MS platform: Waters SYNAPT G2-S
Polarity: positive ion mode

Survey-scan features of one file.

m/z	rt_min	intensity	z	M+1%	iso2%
440.153	8.66	7.3e2	-	-	-
633.850	8.66	6.9e2	-	-	-
540.289	8.67	2.8e3	2	74	-
920.555	8.67	2.8e3	1	54	-
535.333	8.67	2.7e3	2	50	-
504.249	8.67	2.5e3	2	52	-
513.320	8.67	2.4e3	2	65	-
469.294	8.67	2.3e3	2	49	-
526.263	8.67	2.3e3	2	46	-
548.276	8.67	2.0e3	2	61	-
941.483	8.67	1.9e3	1	53	-
969.536	8.67	1.9e3	1	51	-
501.772	8.67	1.8e3	2	73	-
479.759	8.67	1.8e3	2	50	-
545.798	8.67	1.7e3	2	63	-
985.510	8.67	1.6e3	1	60	-
460.781	8.67	1.6e3	-	-	-
523.785	8.67	1.5e3	-	-	-
471.243	8.67	1.5e3	-	-	-
249.182	8.67	1.5e3	-	-	-
1029.541	8.67	1.4e3	-	-	-
482.794	8.67	1.4e3	2	59	-
589.825	8.67	1.3e3	-	-	-
964.580	8.67	1.3e3	-	-	-
1013.565	8.67	1.2e3	-	-	-
1008.609	8.67	1.1e3	-	-	-
507.285	8.67	1.1e3	-	-	-
526.820	8.67	1.1e3	-	-	-
463.261	8.67	1.1e3	-	-	-
493.256	8.67	1.1e3	-	-	-
504.807	8.67	1.1e3	-	-	-
515.269	8.67	9.2e2	-	-	-
485.270	8.67	9.0e2	-	-	-
460.224	8.70	2.6e3	2	51	-
405.733	8.70	2.6e3	-	-	-
416.197	8.70	2.2e3	-	-	-
447.282	8.70	2.1e3	-	-	-
405.202	8.70	2.0e3	-	-	-
815.476	8.70	2.0e3	-	-	-
400.341	8.70	2.0e3	-	-	-
427.217	8.70	1.9e3	-	-	-
153.127	8.70	1.7e3	-	-	-
449.230	8.70	1.5e3	-	-	-
457.747	8.70	1.4e3	-	-	-
438.769	8.70	1.4e3	-	-	-
438.712	8.70	1.3e3	-	-	-
667.389	8.70	1.3e3	-	-	-
135.117	8.70	1.2e3	-	-	-
689.369	8.70	1.1e3	-	-	-
441.244	8.70	9.0e2	-	-	-
419.235	8.70	8.5e2	-	-	-
1169.519	8.70	6.8e2	-	-	-
683.398	8.72	2.8e3	1	59	-
633.303	8.72	2.7e3	-	-	-
386.198	8.72	2.6e3	-	-	-
595.345	8.72	2.0e3	-	-	-
639.372	8.72	1.9e3	-	-	-
589.277	8.72	1.8e3	-	-	-
551.318	8.72	1.6e3	-	-	-
397.198	8.72	9.9e2	-	-	-
441.225	8.72	9.7e2	-	-	-
225.911	8.72	6.8e2	-	-	-
118.065	8.72	5.5e2	-	-	-
529.276	8.73	2.7e3	-	-	-
485.251	8.73	1.9e3	-	-	-
241.178	8.73	1.7e3	-	-	-
524.321	8.73	1.7e3	-	-	-
301.177	8.75	1.8e3	-	-	-
374.167	8.75	5.1e2	-	-	-
388.341	8.77	1.5e3	-	-	-
465.208	8.77	1.3e3	-	-	-
173.078	8.77	4.8e2	-	-	-
104.009	8.78	1.2e3	-	-	-
268.099	8.78	7.2e2	-	-	-
442.193	8.78	4.1e2	-	-	-
191.179	8.80	2.3e3	-	-	-
195.101	8.80	2.2e3	-	-	-
309.183	8.80	1.8e3	-	-	-
253.216	8.80	1.6e3	-	-	-
371.162	8.82	1.9e3	1	27	-
186.185	8.82	1.6e3	-	-	-
424.182	8.82	1.4e3	-	-	-
237.146	8.82	1.2e3	-	-	-
1169.134	8.82	8.6e2	-	-	-
1100.540	8.82	7.0e2	-	-	-
265.131	8.82	6.5e2	-	-	-
397.234	8.85	1.3e3	-	-	-
302.078	8.85	4.9e2	-	-	-
140.951	8.85	4.9e2	-	-	-
464.173	8.86	1.9e3	-	-	-
424.144	8.86	8.5e2	-	-	-
461.174	8.86	4.9e2	-	-	-
983.960	8.88	6.7e2	-	-	-
156.890	8.88	5.9e2	-	-	-
244.227	8.90	2.0e3	-	-	-
388.341	8.90	1.8e3	-	-	-
407.175	8.90	1.2e3	-	-	-
209.153	8.90	1.1e3	-	-	-
307.187	8.90	7.0e2	-	-	-
1100.423	8.90	6.3e2	-	-	-
179.064	8.90	5.9e2	-	-	-
344.315	8.91	2.4e3	-	-	-
279.231	8.91	1.4e3	-	-	-
283.187	8.91	1.2e3	-	-	-
449.197	8.91	4.9e2	-	-	-
150.112	8.91	4.8e2	-	-	-
462.173	8.93	1.5e3	-	-	-
351.213	8.93	4.8e2	-	-	-
471.169	8.93	4.5e2	-	-	-
199.180	8.93	4.2e2	-	-	-
332.331	8.95	2.9e3	-	-	-
283.263	8.95	8.9e2	-	-	-
503.204	8.95	6.4e2	-	-	-
504.173	8.95	5.8e2	-	-	-
354.285	8.97	2.8e3	-	-	-
375.213	8.97	2.0e3	-	-	-
422.144	8.99	1.6e3	1	32	-
179.107	8.99	5.4e2	-	-	-
339.251	9.04	1.5e3	-	-	-
295.226	9.04	7.8e2	-	-	-
364.245	9.04	6.0e2	-	-	-
273.109	9.06	2.3e3	-	-	-
257.151	9.06	2.0e3	-	-	-
428.372	9.06	1.5e3	-	-	-
255.193	9.06	1.2e3	-	-	-
305.209	9.08	6.5e2	-	-	-
237.221	9.11	6.4e2	-	-	-
301.140	9.16	9.5e2	-	-	-
251.162	9.16	8.3e2	-	-	-
112.967	9.19	1.1e3	-	-	-
469.165	9.21	8.7e2	-	-	-
261.110	9.26	5.8e2	-	-	-
393.307	9.29	6.9e2	-	-	-
265.177	9.30	8.2e2	-	-	-
419.166	9.30	5.2e2	-	-	-
305.155	9.30	5.0e2	-	-	-
133.065	9.32	2.4e3	-	-	-
163.111	9.32	2.2e3	-	-	-
176.119	9.32	1.9e3	-	-	-
209.153	9.32	1.5e3	-	-	-
179.107	9.32	7.2e2	-	-	-
721.919	9.34	2.3e3	2	79	-
318.240	9.34	1.2e3	-	-	-
719.442	9.34	1.2e3	2	105	-
743.932	9.34	1.1e3	2	98	-
729.907	9.34	1.1e3	-	-	-
732.383	9.34	1.1e3	2	75	-
724.398	9.34	1.0e3	2	90	-
675.415	9.35	2.6e3	2	63	-
688.359	9.35	2.5e3	2	72	-
685.881	9.35	2.3e3	2	76	-
697.429	9.35	2.2e3	2	65	-
680.370	9.35	2.1e3	2	78	-
710.373	9.35	1.7e3	2	78	-
702.386	9.35	1.7e3	2	84	-
707.893	9.35	1.5e3	2	102	-
302.079	9.35	6.0e2	-	-	-
667.408	9.35	6.0e2	-	-	-
213.164	9.35	4.4e2	-	-	-
658.359	9.37	2.8e3	2	68	-
663.868	9.37	2.5e3	2	75	-
666.345	9.37	2.3e3	2	73	-
383.308	9.37	9.8e2	-	-	-
674.333	9.37	8.6e2	-	-	-
636.376	9.37	6.5e2	-	-	-
645.392	9.37	6.4e2	-	-	-
623.380	9.37	6.1e2	-	-	-
644.333	9.39	2.6e3	2	55	-
641.855	9.39	2.4e3	2	76	-
622.319	9.39	2.4e3	2	65	-
619.843	9.39	2.3e3	2	72	-
614.333	9.39	2.3e3	2	75	-
219.989	9.39	1.4e3	-	-	-
346.131	9.39	1.2e3	-	-	-
425.372	9.39	1.1e3	-	-	-
204.980	9.39	7.1e2	-	-	-
331.127	9.39	6.0e2	-	-	-
603.846	9.39	5.1e2	-	-	-
567.829	9.41	2.8e3	2	69	-
600.307	9.41	2.4e3	2	62	-
587.365	9.41	2.2e3	2	81	-
592.320	9.41	2.1e3	2	81	-
597.829	9.41	1.8e3	2	84	-
570.306	9.41	1.6e3	2	60	-
578.292	9.41	1.3e3	2	66	-
575.816	9.41	1.3e3	2	98	-
1177.632	9.41	8.0e2	-	-	-
578.851	9.41	6.0e2	2	86	-
326.378	9.41	5.8e2	-	-	-
523.803	9.43	2.5e3	2	59	-
545.815	9.43	2.3e3	2	61	-
565.352	9.43	1.8e3	2	73	-
548.294	9.43	1.5e3	2	70	-
543.338	9.43	1.4e3	2	60	-
556.281	9.43	1.3e3	2	74	-
534.268	9.43	1.2e3	-	-	-
553.803	9.43	1.2e3	2	74	-
521.325	9.43	1.1e3	-	-	-
531.790	9.43	1.0e3	-	-	-
1024.618	9.43	1.0e3	-	-	-
1045.547	9.43	9.4e2	-	-	-
477.186	9.43	5.6e2	-	-	-
453.343	9.43	4.7e2	-	-	-
125.965	9.43	4.6e2	-	-	-
501.789	9.45	2.0e3	2	78	-
941.520	9.45	1.8e3	1	49	-
1001.521	9.45	1.4e3	1	50	-
526.281	9.45	1.4e3	2	49	-
980.590	9.45	1.4e3	1	71	-
105.070	9.45	1.3e3	-	-	-
437.139	9.45	1.3e3	-	-	-
504.268	9.45	1.3e3	-	-	-
163.148	9.45	1.2e3	-	-	-
985.546	9.45	1.1e3	-	-	-
512.255	9.45	1.1e3	-	-	-
499.311	9.45	1.1e3	-	-	-
490.242	9.45	9.3e2	-	-	-
281.172	9.45	9.2e2	-	-	-
1029.571	9.45	8.8e2	-	-	-
509.777	9.45	8.5e2	-	-	-
105.033	9.45	8.4e2	-	-	-
118.065	9.45	8.3e2	-	-	-
487.764	9.45	6.8e2	-	-	-
435.216	9.45	6.0e2	-	-	-
897.495	9.47	2.7e3	1	57	-
913.469	9.47	2.6e3	1	56	-
957.496	9.47	2.0e3	-	-	-
936.566	9.47	1.9e3	1	64	-
479.778	9.47	1.7e3	2	75	-
482.254	9.47	1.6e3	2	67	-
457.764	9.47	1.1e3	2	55	-
460.242	9.47	1.0e3	-	-	-
468.228	9.47	7.8e2	-	-	-
435.139	9.47	7.1e2	-	-	-
875.513	9.47	6.7e2	-	-	-
171.099	9.47	4.9e2	-	-	-
161.132	9.47	4.0e2	-	-	-
357.261	9.48	2.0e3	-	-	-
401.286	9.48	1.5e3	-	-	-
831.487	9.48	1.1e3	1	80	-
664.463	9.48	7.7e2	-	-	-
438.229	9.48	7.4e2	-	-	-
503.354	9.48	6.7e2	-	-	-
445.313	9.48	6.3e2	-	-	-
335.219	9.48	6.0e2	-	-	-
345.244	9.48	5.5e2	-	-	-
175.148	9.48	4.5e2	-	-	-
221.116	9.48	4.3e2	-	-	-
576.410	9.50	1.9e3	-	-	-
581.364	9.50	1.7e3	-	-	-
787.460	9.50	1.6e3	1	62	-
329.208	9.50	1.4e3	-	-	-
263.237	9.50	1.4e3	-	-	-
620.436	9.50	1.4e3	-	-	-
597.339	9.50	1.2e3	1	50	-
625.391	9.50	9.4e2	-	-	-
642.363	9.50	6.0e2	-	-	-
391.195	9.50	4.7e2	-	-	-
743.436	9.52	2.5e3	1	53	-
537.338	9.52	1.9e3	-	-	-
532.383	9.52	1.8e3	-	-	-
133.065	9.52	1.5e3	-	-	-
553.312	9.52	1.3e3	-	-	-
395.239	9.52	8.8e2	-	-	-
469.165	9.52	5.6e2	-	-	-
307.225	9.52	4.4e2	-	-	-
240.886	9.52	4.2e2	-	-	-
242.885	9.52	3.8e2	-	-	-
653.906	9.52	3.3e2	-	-	-
278.048	9.54	2.7e3	-	-	-
361.234	9.54	2.5e3	-	-	-
488.357	9.54	1.7e3	-	-	-
465.260	9.54	1.7e3	-	-	-
509.287	9.54	1.5e3	-	-	-
427.305	9.54	1.3e3	-	-	-
551.319	9.54	7.0e2	-	-	-
121.065	9.54	6.2e2	-	-	-
147.081	9.54	3.8e2	-	-	-
261.043	9.55	2.0e3	-	-	-
317.209	9.55	1.5e3	-	-	-
319.151	9.55	1.1e3	-	-	-
397.324	9.55	1.0e3	1	39	-
507.293	9.55	9.8e2	-	-	-
315.180	9.55	6.9e2	-	-	-
225.127	9.55	5.4e2	-	-	-
481.374	9.55	3.3e2	-	-	-
504.173	9.55	3.0e2	-	-	-
496.304	9.58	2.4e3	1	33	-
523.303	9.58	2.2e3	-	-	-
463.267	9.58	1.8e3	-	-	-
419.241	9.58	1.2e3	-	-	-
452.279	9.58	1.2e3	1	40	-
277.215	9.58	1.1e3	-	-	-
479.279	9.58	1.1e3	-	-	-
641.364	9.58	9.1e2	-	-	-
375.214	9.58	8.5e2	-	-	-
685.391	9.58	7.1e2	-	-	-
271.154	9.58	5.8e2	-	-	-
291.229	9.58	5.2e2	-	-	-
237.221	9.58	5.2e2	-	-	-
155.974	9.58	4.4e2	-	-	-
369.181	9.58	4.3e2	-	-	-
508.383	9.58	3.2e2	-	-	-
177.164	9.60	2.8e3	-	-	-
279.192	9.60	8.2e2	-	-	-
591.406	9.60	5.3e2	-	-	-
255.231	9.60	4.3e2	-	-	-
138.979	9.60	2.8e2	-	-	-
413.207	9.61	2.5e3	-	-	-
408.252	9.61	5.8e2	-	-	-
491.298	9.61	4.5e2	-	-	-
649.447	9.61	4.2e2	-	-	-
130.951	9.61	4.0e2	-	-	-
685.883	9.61	4.0e2	-	-	-
678.392	9.61	3.6e2	-	-	-
189.164	9.61	3.4e2	-	-	-
271.226	9.63	2.0e3	-	-	-
393.320	9.63	4.2e2	-	-	-
194.118	9.63	3.4e2	-	-	-
697.430	9.63	3.4e2	-	-	-
219.990	9.65	1.2e3	-	-	-
273.184	9.65	1.1e3	-	-	-
381.083	9.65	9.7e2	-	-	-
121.028	9.65	8.8e2	-	-	-
285.166	9.65	6.8e2	-	-	-
251.200	9.65	6.5e2	-	-	-
229.158	9.65	5.8e2	-	-	-
163.111	9.65	4.3e2	-	-	-
175.131	9.65	3.5e2	-	-	-
386.399	9.66	1.5e3	-	-	-
283.262	9.66	3.7e2	-	-	-
483.183	9.66	2.9e2	-	-	-
684.472	9.66	2.7e2	-	-	-
387.136	9.68	1.4e3	1	27	-
589.844	9.68	5.4e2	-	-	-
393.208	9.68	4.5e2	-	-	-
579.355	9.68	4.5e2	-	-	-
343.131	9.68	4.4e2	-	-	-
845.686	9.68	3.7e2	-	-	-
483.174	9.68	3.6e2	-	-	-
647.936	9.68	3.5e2	-	-	-
600.306	9.68	3.1e2	-	-	-
480.188	9.70	4.2e2	-	-	-
207.173	9.70	3.2e2	-	-	-
678.397	9.70	3.0e2	-	-	-
403.110	9.73	5.5e2	-	-	-
102.954	9.73	4.6e2	-	-	-
644.493	9.73	4.6e2	-	-	-
111.968	9.73	4.0e2	-	-	-
665.425	9.73	3.9e2	-	-	-
349.183	9.73	3.7e2	-	-	-
453.160	9.73	3.5e2	-	-	-
339.289	9.73	3.4e2	-	-	-
801.693	9.73	3.0e2	-	-	-
559.821	9.73	3.0e2	-	-	-
125.107	9.73	2.8e2	-	-	-
561.395	9.74	1.1e3	1	44	-
556.441	9.74	1.0e3	1	38	-
605.421	9.74	6.7e2	-	-	-
235.205	9.74	5.9e2	-	-	-
603.847	9.74	4.3e2	-	-	-
476.327	9.74	3.6e2	-	-	-
120.965	9.74	3.1e2	-	-	-
295.188	9.76	2.0e3	-	-	-
600.467	9.76	7.3e2	-	-	-
251.236	9.76	6.7e2	-	-	-
621.396	9.76	5.7e2	-	-	-
695.431	9.76	5.2e2	-	-	-
123.092	9.76	3.4e2	-	-	-
578.371	9.76	3.0e2	-	-	-
195.174	9.78	1.2e3	-	-	-
279.231	9.78	1.2e3	-	-	-
319.224	9.78	1.0e3	-	-	-
135.117	9.78	4.7e2	-	-	-
241.203	9.78	3.8e2	-	-	-
305.246	9.78	3.2e2	-	-	-
641.854	9.78	3.1e2	-	-	-
177.164	9.79	1.3e3	-	-	-
630.479	9.79	1.1e3	-	-	-
831.485	9.79	1.0e3	1	45	-
815.507	9.79	9.4e2	-	-	-
651.408	9.79	9.2e2	-	-	-
339.157	9.79	8.6e2	-	-	-
810.555	9.79	8.5e2	-	-	-
921.736	9.79	4.6e2	-	-	-
401.150	9.79	3.8e2	-	-	-
139.098	9.79	3.0e2	-	-	-
542.425	9.81	2.0e3	-	-	-
586.451	9.81	1.9e3	-	-	-
547.382	9.81	1.7e3	-	-	-
766.528	9.81	1.6e3	1	43	-
563.355	9.81	1.6e3	-	-	-
607.380	9.81	1.5e3	-	-	-
787.459	9.81	1.4e3	1	59	-
591.407	9.81	1.4e3	-	-	-
517.370	9.81	8.0e2	-	-	-
512.414	9.81	7.3e2	-	-	-
233.190	9.81	5.2e2	-	-	-
533.344	9.81	4.5e2	-	-	-
672.426	9.81	4.0e2	-	-	-
